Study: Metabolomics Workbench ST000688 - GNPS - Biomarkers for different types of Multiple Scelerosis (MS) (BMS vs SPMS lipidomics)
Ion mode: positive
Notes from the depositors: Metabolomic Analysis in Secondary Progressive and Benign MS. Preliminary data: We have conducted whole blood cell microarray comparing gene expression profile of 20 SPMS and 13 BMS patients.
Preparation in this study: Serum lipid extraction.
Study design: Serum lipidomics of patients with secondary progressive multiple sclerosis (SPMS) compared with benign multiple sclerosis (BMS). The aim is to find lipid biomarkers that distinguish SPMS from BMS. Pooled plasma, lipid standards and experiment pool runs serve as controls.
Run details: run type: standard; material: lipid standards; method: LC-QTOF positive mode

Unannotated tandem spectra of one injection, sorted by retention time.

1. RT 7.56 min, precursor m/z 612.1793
strong (>30%): 612.1819
medium (5-30%): 357.0670 355.0704 356.0702 579.1268 267.0001 373.0995
weak (<5%): 221.0849 287.0098 402.9779 281.0492 268.9968 417.0383 223.0796 267.9970 73.0483 490.0516 299.0495

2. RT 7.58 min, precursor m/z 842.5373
strong (>30%): 842.5393 784.5814
medium (5-30%): 725.5048 601.5147
weak (<5%): 579.5328

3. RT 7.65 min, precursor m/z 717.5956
strong (>30%): 717.5864 184.0724
medium (5-30%): 685.4380
weak (<5%): 357.9767 610.2678 628.2697 86.0952

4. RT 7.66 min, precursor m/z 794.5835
strong (>30%): 794.5829 132.1378
weak (<5%): 699.2537 721.4419

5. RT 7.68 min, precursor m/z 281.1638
strong (>30%): 151.0278 150.0262 149.0219
medium (5-30%): 207.0913 206.0906 123.0342
weak (<5%): 161.0188

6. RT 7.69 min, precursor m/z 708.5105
strong (>30%): 708.5096 663.4493 607.3888
medium (5-30%): 551.3302 495.2632 607.4092
weak (<5%): 630.6794

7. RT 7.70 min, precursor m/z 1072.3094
strong (>30%): 1072.3120
medium (5-30%): 355.0685 371.0998 445.1171 429.0901 1037.2832 1037.2589 503.1046
weak (<5%): 281.0486 577.1185 519.1308 1012.6168 341.0160 299.0595 297.0840 266.9985 1042.5416 223.0666

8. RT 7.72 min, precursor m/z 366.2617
strong (>30%): 88.1130
medium (5-30%): 88.0762 366.2657

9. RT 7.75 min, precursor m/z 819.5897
strong (>30%): 819.5969
medium (5-30%): 661.4641 773.5820 677.4631 759.5088 759.4345 633.4747 489.3537 617.4340
weak (<5%): 759.4877 520.3773 548.3734 377.2751 461.3539 436.2799 461.3747 604.4699 533.3934

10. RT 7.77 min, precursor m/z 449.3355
strong (>30%): 59.0620
medium (5-30%): 59.0716 88.1139

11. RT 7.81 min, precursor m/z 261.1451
strong (>30%): 98.9754
medium (5-30%): 159.0328 99.9787 160.0354 140.0015 201.0619 141.0054 158.9954 178.0462
weak (<5%): 200.0550 140.9588 160.0000 177.0431

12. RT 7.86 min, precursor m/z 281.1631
strong (>30%): 151.0280 150.0258 149.0225
medium (5-30%): 207.0907 281.1636 206.0892
weak (<5%): 122.0322 121.0312 205.0873 123.0339

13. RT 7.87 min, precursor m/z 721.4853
strong (>30%): 721.4775
medium (5-30%): 580.5375 451.2195
weak (<5%): 579.5326 59.0616 397.2768 703.5677

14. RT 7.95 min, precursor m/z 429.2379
strong (>30%): 429.2381
weak (<5%): 88.1096 341.0144 104.9833 59.0620 368.9915

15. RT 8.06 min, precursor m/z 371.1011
strong (>30%): 355.0693 266.9983 371.0983
medium (5-30%): 129.0542 285.0100 73.0492 250.9665 281.0505 111.0434 268.9766 241.1770 147.0638 259.1885 355.2133 59.0628 356.2222
weak (<5%): 248.9841 265.0194

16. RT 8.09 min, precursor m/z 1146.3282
strong (>30%): 1146.3282
medium (5-30%): 355.0703 371.1012 1111.2932 429.0876 445.1204
weak (<5%): 503.1087 281.0503 341.0170 1095.2590 519.1359 577.1262 266.9980 651.1582 593.1550 1086.4529 415.0346 295.1051

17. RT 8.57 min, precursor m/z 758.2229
strong (>30%): 758.2218
medium (5-30%): 281.0505 503.1068 429.0882 341.0176 355.0693 415.0363
weak (<5%): 299.0612 221.0835 359.0286 147.0648 326.9657 207.0313 295.1027 149.0440 266.9982 225.0422 475.0036

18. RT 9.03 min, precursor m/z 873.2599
strong (>30%): 873.2681
medium (5-30%): 59.0621 813.4254
weak (<5%): 813.3740

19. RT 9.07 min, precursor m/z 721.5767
strong (>30%): 721.5775
medium (5-30%): 397.2740
weak (<5%): 451.2189 347.2919 580.5386

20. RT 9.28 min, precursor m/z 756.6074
strong (>30%): 756.6065 696.5844
medium (5-30%): 337.2408 355.2515
weak (<5%): 397.2908 416.3083 714.5942

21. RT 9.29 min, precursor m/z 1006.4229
strong (>30%): 1006.4285 677.6123 678.1133
medium (5-30%): 680.6163 921.5500
weak (<5%): 678.6136 946.5037 946.5515 947.5678 921.4796 337.2443

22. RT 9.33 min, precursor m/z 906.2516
strong (>30%): 906.2606
medium (5-30%): 429.0886 355.0695
weak (<5%): 341.0175 281.0505 221.0834 503.1072 889.2369 295.1023 415.0362 359.0277 299.0608 207.0315 400.9830 266.9976 369.1220

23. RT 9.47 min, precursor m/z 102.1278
strong (>30%): 102.1293 60.0472 60.0837
medium (5-30%): 58.0673 74.0984
weak (<5%): 72.0824 57.0716

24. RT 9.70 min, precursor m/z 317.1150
strong (>30%): 317.1133 256.9633
medium (5-30%): 274.9746 98.9753 257.0053 257.2521 299.1614 271.2032 258.9912
weak (<5%): 196.9743 256.8802 256.9316 81.0741 159.0304 214.9525 198.9227 128.9518 80.9473

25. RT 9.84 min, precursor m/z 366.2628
strong (>30%): 88.1125
medium (5-30%): 88.0759 366.2642

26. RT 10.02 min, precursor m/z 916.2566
strong (>30%): 916.2573 429.0941 355.0699 821.4780 445.1200 371.1050 839.4840 856.3583 881.5558
medium (5-30%): 371.0918 223.0644 281.0525 356.0719 856.9449 782.7314 767.4708 851.5207 357.0677

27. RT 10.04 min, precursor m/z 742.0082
strong (>30%): 742.0079 577.8516
medium (5-30%): 659.9308
weak (<5%): 576.8455 658.9204

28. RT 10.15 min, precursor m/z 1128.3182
strong (>30%): 1128.3120
medium (5-30%): 429.0875 355.0687
weak (<5%): 503.1043 281.0502 1111.2870 221.0836 295.1020 341.0164 369.1199 415.0356 577.1226 299.0605 651.1437 1124.6429

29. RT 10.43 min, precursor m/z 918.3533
strong (>30%): 613.8908 918.3491 614.8965
medium (5-30%): 612.8853
weak (<5%): 611.8938

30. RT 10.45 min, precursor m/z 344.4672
strong (>30%): 327.0777 327.1991
medium (5-30%): 133.0858 251.0457 262.9807 328.0758 88.1176 285.1630 228.1005 104.9930 153.0921
weak (<5%): 164.0784
